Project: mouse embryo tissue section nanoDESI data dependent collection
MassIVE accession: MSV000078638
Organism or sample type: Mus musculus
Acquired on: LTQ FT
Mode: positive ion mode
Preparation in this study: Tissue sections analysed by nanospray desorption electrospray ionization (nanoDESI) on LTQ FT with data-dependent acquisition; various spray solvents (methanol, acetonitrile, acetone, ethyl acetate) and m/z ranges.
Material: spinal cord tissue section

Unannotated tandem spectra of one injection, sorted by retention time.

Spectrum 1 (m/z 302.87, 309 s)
#Product m/z,RA
284.48,1.00
242.98,0.64
244.21,0.63
140.10,0.60
156.32,0.38
246.32,0.36
113.21,0.27
205.47,0.27
142.25,0.26
191.22,0.17
167.06,0.16
186.07,0.15
239.11,0.14
212.20,0.14

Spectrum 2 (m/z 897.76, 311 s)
#Product m/z,RA
809.34,1.00
810.45,0.61
811.37,0.43
837.55,0.30
772.40,0.26
784.49,0.24
839.49,0.19
798.54,0.14
799.57,0.12
771.00,0.10
757.65,0.10
828.52,0.09
780.72,0.08
709.37,0.07

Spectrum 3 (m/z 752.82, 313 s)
#Product m/z,RA
693.34,1.00
569.39,0.41
694.38,0.39
570.51,0.13
692.63,0.12
627.63,0.06
709.47,0.05
708.43,0.05
497.22,0.03
547.40,0.03
710.58,0.02
495.98,0.02
605.76,0.02
691.67,0.01

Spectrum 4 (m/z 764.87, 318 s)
#Product m/z,RA
720.43,1.00
721.36,0.69
705.27,0.68
722.55,0.24
622.49,0.21
623.55,0.21
706.52,0.19
506.41,0.18
508.41,0.17
480.20,0.15
442.34,0.14
641.58,0.14
481.29,0.14
507.38,0.13

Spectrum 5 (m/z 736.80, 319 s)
#Product m/z,RA
677.46,1.00
613.34,0.69
480.37,0.63
692.55,0.60
693.53,0.52
479.32,0.50
718.60,0.35
415.20,0.33
611.57,0.29
676.19,0.25
453.12,0.19
589.19,0.17
608.22,0.17
661.91,0.16

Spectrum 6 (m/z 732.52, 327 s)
#Product m/z,RA
672.42,1.00
673.54,0.33
671.42,0.31
657.85,0.15
548.49,0.10
599.82,0.08
713.27,0.08
715.03,0.08
607.45,0.07
714.23,0.07
656.87,0.06
633.50,0.06
689.48,0.06
583.98,0.06

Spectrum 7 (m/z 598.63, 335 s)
#Product m/z,RA
552.41,1.00
487.42,0.78
539.82,0.37
539.00,0.27
475.52,0.26
553.39,0.19
416.90,0.16
415.41,0.15
579.53,0.15
580.15,0.12
565.75,0.12
530.13,0.12
580.78,0.11
451.08,0.10

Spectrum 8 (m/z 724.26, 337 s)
#Product m/z,RA
599.41,1.00
600.45,0.35
681.28,0.18
577.42,0.13
578.44,0.08
665.55,0.04
441.29,0.03
415.28,0.03
679.31,0.02
664.06,0.02
664.89,0.02
541.37,0.02
467.34,0.02
649.74,0.02

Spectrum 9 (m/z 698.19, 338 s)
#Product m/z,RA
573.45,1.00
572.58,0.52
574.45,0.40
551.47,0.31
639.27,0.17
552.56,0.13
550.38,0.07
415.25,0.05
599.58,0.04
653.35,0.04
637.45,0.03
638.29,0.03
571.42,0.03
441.25,0.03

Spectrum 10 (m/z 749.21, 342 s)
#Product m/z,RA
689.41,1.00
705.46,0.74
625.57,0.60
690.26,0.37
688.77,0.32
706.52,0.27
704.72,0.26
624.90,0.20
650.38,0.15
707.43,0.13
673.94,0.12
672.01,0.12
730.50,0.12
494.30,0.11

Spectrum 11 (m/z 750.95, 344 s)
#Product m/z,RA
691.45,1.00
625.45,0.88
627.58,0.81
567.38,0.56
707.52,0.48
706.69,0.40
626.47,0.27
708.53,0.27
692.43,0.27
494.00,0.25
732.32,0.18
690.35,0.15
495.19,0.14
603.56,0.12

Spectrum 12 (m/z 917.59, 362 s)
#Product m/z,RA
770.53,1.00
754.47,0.92
831.47,0.68
829.44,0.40
771.51,0.37
755.44,0.36
769.80,0.30
830.65,0.29
804.26,0.23
842.59,0.20
798.35,0.18
844.60,0.17
858.44,0.15
782.42,0.15

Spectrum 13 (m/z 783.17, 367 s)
#Product m/z,RA
723.51,1.00
724.42,0.35
722.90,0.33
599.57,0.31
600.49,0.12
598.89,0.05
577.45,0.04
578.50,0.02

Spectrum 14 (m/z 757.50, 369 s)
#Product m/z,RA
697.38,1.00
698.47,0.33
573.51,0.21
574.45,0.06
551.55,0.04
699.49,0.02
713.49,0.02
572.83,0.02
441.20,0.02
552.57,0.02
500.39,0.01

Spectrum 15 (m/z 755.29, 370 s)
#Product m/z,RA
695.40,1.00
696.40,0.35
571.42,0.27
572.45,0.11
549.57,0.03

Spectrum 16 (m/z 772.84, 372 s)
#Product m/z,RA
713.43,1.00
712.63,0.64
714.39,0.20
711.71,0.09
589.24,0.05
729.43,0.03
588.27,0.02

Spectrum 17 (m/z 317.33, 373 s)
#Product m/z,RA
156.05,1.00
170.03,0.85
200.17,0.64
184.31,0.45
159.76,0.42
227.82,0.34
162.30,0.23
258.97,0.21
229.35,0.20
284.33,0.19
176.21,0.19
137.19,0.18
255.75,0.17
160.36,0.16

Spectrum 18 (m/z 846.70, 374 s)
#Product m/z,RA
787.37,1.00
772.60,0.47
786.41,0.37
788.36,0.30
771.47,0.18
770.47,0.13
629.19,0.08
663.36,0.08
785.34,0.06
662.59,0.05
601.29,0.05
704.30,0.05
404.11,0.04
516.31,0.04

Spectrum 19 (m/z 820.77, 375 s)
#Product m/z,RA
761.39,1.00
762.45,0.40
760.58,0.23
637.24,0.09
638.16,0.05
776.16,0.02
777.43,0.02
636.36,0.01

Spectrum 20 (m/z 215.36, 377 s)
#Product m/z,RA
127.18,1.00
84.26,1.00
141.16,0.94
198.28,0.51
129.25,0.46
142.34,0.07
128.25,0.04
146.35,0.03
112.12,0.03
186.15,0.02
96.28,0.02
199.32,0.02
110.22,0.01
172.10,0.01

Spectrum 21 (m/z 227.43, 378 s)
#Product m/z,RA
139.23,1.00
127.22,0.93
84.30,0.68
143.20,0.42
141.34,0.16
210.28,0.08
153.21,0.07
155.28,0.05
142.46,0.05
112.12,0.04
96.28,0.04
140.20,0.04
82.17,0.04
128.33,0.04

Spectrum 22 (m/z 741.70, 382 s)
#Product m/z,RA
682.41,1.00
683.48,0.84
681.42,0.79
697.33,0.35
616.48,0.18
698.46,0.11
599.48,0.09
559.50,0.06
617.40,0.06
557.39,0.06
558.39,0.06
699.55,0.04
615.43,0.04
600.43,0.03

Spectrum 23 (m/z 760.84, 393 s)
#Product m/z,RA
700.34,1.00
701.27,0.42
576.47,0.13
702.47,0.11
637.53,0.10
699.26,0.08
577.36,0.04
717.47,0.04
742.39,0.04
635.38,0.04
686.93,0.03
663.54,0.02
506.36,0.02
673.19,0.02

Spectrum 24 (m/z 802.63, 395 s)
#Product m/z,RA
742.44,1.00
743.45,0.51
741.58,0.20
744.42,0.17
759.49,0.10
619.47,0.09
758.54,0.08
728.47,0.05
618.28,0.04
760.47,0.03
661.46,0.02
620.44,0.02
546.26,0.02
545.32,0.02

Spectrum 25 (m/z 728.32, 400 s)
#Product m/z,RA
669.50,1.00
668.87,0.38
545.49,0.30
670.40,0.06
667.32,0.05
544.78,0.05
683.53,0.05
523.43,0.04
413.22,0.02
546.37,0.02
685.58,0.02
684.58,0.02
472.46,0.01
450.32,0.01

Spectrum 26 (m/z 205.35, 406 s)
#Product m/z,RA
130.30,1.00
85.12,0.93
145.08,0.74
118.21,0.54
129.27,0.42
147.20,0.28
113.10,0.15
146.36,0.13
60.21,0.09
86.21,0.06
112.14,0.05
131.19,0.04
119.31,0.04
61.31,0.03

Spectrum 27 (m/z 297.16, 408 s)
#Product m/z,RA
104.28,1.00
236.94,0.70
105.32,0.10
158.42,0.07
186.26,0.06
184.14,0.05
166.21,0.03
238.17,0.03
239.08,0.02
225.34,0.02
265.26,0.01
222.16,0.01
197.05,0.01
156.18,0.01

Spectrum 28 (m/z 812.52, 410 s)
#Product m/z,RA
752.44,1.00
753.49,0.48
754.45,0.40
769.23,0.24
628.52,0.21
751.55,0.12
528.35,0.08
629.50,0.07
770.36,0.07
671.37,0.06
729.18,0.06
755.54,0.06
744.52,0.05
529.35,0.05

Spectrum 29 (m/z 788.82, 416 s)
#Product m/z,RA
728.42,1.00
745.43,0.82
729.40,0.78
744.40,0.40
746.30,0.30
647.58,0.26
727.81,0.23
730.53,0.16
648.62,0.15
646.70,0.11
604.22,0.08
645.71,0.07
506.09,0.07
737.20,0.05

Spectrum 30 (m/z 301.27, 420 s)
#Product m/z,RA
140.27,1.00
245.11,0.72
284.35,0.24
282.42,0.18
154.15,0.17
215.13,0.13
144.40,0.11
186.93,0.10
156.34,0.10
197.27,0.09
268.40,0.08
240.47,0.07
141.08,0.06
219.40,0.06
